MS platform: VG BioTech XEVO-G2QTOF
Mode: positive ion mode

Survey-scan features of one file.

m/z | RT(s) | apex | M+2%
185.081 | 512 | 1.1e2 | -
520.330 | 512 | 1.0e2 | -
185.072 | 513 | 1.7e2 | -
125.002 | 513 | 1.5e2 | -
503.317 | 547 | 3.0e1 | -
522.336 | 547 | 7.5e1 | -
104.108 | 547 | 3.9e1 | -
125.000 | 548 | 1.1e2 | -
185.073 | 548 | 2.3e2 | -
184.073 | 548 | 3.1e3 | -
520.338 | 549 | 1.9e3 | -
503.327 | 549 | 7.8e1 | -
111.021 | 593 | 3.2e1 | -
548.223 | 648 | 1.3e2 | -
606.252 | 648 | 6.4e2 | -
475.223 | 648 | 1.2e2 | -
547.238 | 649 | 7.1e2 | -
579.256 | 649 | 2.2e2 | -
533.230 | 649 | 4.4e1 | -
580.267 | 649 | 1.5e2 | -
579.239 | 649 | 1.0e2 | -
487.216 | 649 | 7.3e1 | -
575.218 | 649 | 5.6e1 | -
607.256 | 649 | 4.8e3 | 10
606.242 | 649 | 8.3e2 | -
519.233 | 649 | 2.7e2 | -
519.244 | 649 | 2.5e2 | -
548.253 | 649 | 1.1e2 | -
547.217 | 651 | 1.3e2 | -
609.219 | 652 | 5.8e1 | -
448.211 | 652 | 4.5e1 | -
608.265 | 653 | 6.3e2 | -
609.255 | 654 | 1.7e2 | -
549.233 | 654 | 7.8e1 | -
548.238 | 655 | 2.3e2 | -
606.287 | 655 | 2.7e1 | -
517.227 | 660 | 1.8e2 | -
637.266 | 660 | 6.6e3 | 13
559.235 | 661 | 4.0e3 | 6
619.256 | 661 | 3.2e3 | -
518.215 | 662 | 3.3e1 | -
516.222 | 662 | 2.5e1 | -
531.203 | 663 | 4.9e1 | -
550.264 | 664 | 2.7e2 | -
503.241 | 664 | 1.9e2 | -
489.206 | 664 | 4.2e1 | -
563.264 | 667 | 2.2e2 | -
487.218 | 667 | 2.2e2 | -
488.219 | 667 | 1.3e2 | -
460.224 | 667 | 6.2e1 | -
501.252 | 667 | 4.6e1 | -
475.225 | 668 | 1.3e2 | -
486.239 | 669 | 4.2e1 | -
459.209 | 671 | 3.7e2 | -
447.221 | 671 | 3.3e2 | -
505.258 | 671 | 1.5e2 | -
473.242 | 671 | 1.2e2 | -
445.213 | 671 | 1.2e2 | -
593.276 | 671 | 6.3e4 | 9
533.256 | 671 | 8.3e3 | -
592.271 | 671 | 3.5e3 | -
460.227 | 671 | 1.9e3 | -
461.232 | 671 | 1.6e3 | -
505.225 | 671 | 7.8e2 | -
564.237 | 671 | 2.8e2 | -
575.263 | 671 | 1.6e2 | -
476.238 | 671 | 1.0e2 | -
591.267 | 672 | 2.9e2 | -
591.242 | 672 | 7.3e1 | -
565.300 | 675 | 7.0e1 | -
505.212 | 675 | 5.7e1 | -
592.278 | 676 | 5.7e2 | -
563.273 | 680 | 4.1e1 | -
550.281 | 684 | 8.3e1 | -
477.249 | 684 | 7.6e1 | -
446.208 | 684 | 1.2e2 | -
432.184 | 684 | 6.1e1 | -
607.293 | 685 | 5.0e4 | 9
547.272 | 685 | 7.3e3 | 8
606.285 | 685 | 1.0e3 | -
460.224 | 685 | 1.0e3 | -
462.234 | 685 | 6.5e2 | -
579.294 | 685 | 2.8e2 | -
473.230 | 685 | 2.6e2 | -
608.235 | 685 | 2.1e2 | -
519.255 | 685 | 2.0e2 | -
505.233 | 685 | 1.1e2 | -
474.247 | 685 | 1.1e2 | -
516.254 | 685 | 7.8e1 | -
532.264 | 685 | 7.7e1 | -
461.230 | 686 | 1.2e3 | -
434.238 | 686 | 2.8e2 | -
487.242 | 686 | 1.5e2 | -
579.317 | 686 | 7.7e1 | -
463.252 | 686 | 5.8e1 | -
533.262 | 686 | 5.5e1 | -
576.268 | 686 | 1.0e2 | -
575.281 | 686 | 5.0e1 | -
147.930 | 708 | 2.2e2 | -
149.930 | 722 | 2.3e2 | -
106.904 | 723 | 8.8e1 | -
149.935 | 727 | 4.3e1 | -
147.931 | 730 | 2.2e2 | -
108.904 | 730 | 6.6e1 | -
108.907 | 731 | 7.6e1 | -
147.932 | 738 | 1.9e2 | -
149.933 | 738 | 1.6e2 | -
147.930 | 757 | 2.2e2 | -
106.904 | 760 | 6.8e1 | -
108.905 | 760 | 8.6e1 | -
149.927 | 765 | 8.6e1 | -
102.013 | 799 | 4.4e1 | -
97.968 | 803 | 4.8e1 | -
97.967 | 818 | 6.8e1 | -
97.968 | 830 | 5.9e1 | -
97.971 | 834 | 4.8e1 | -
97.969 | 853 | 3.1e1 | -
97.970 | 879 | 2.1e1 | -
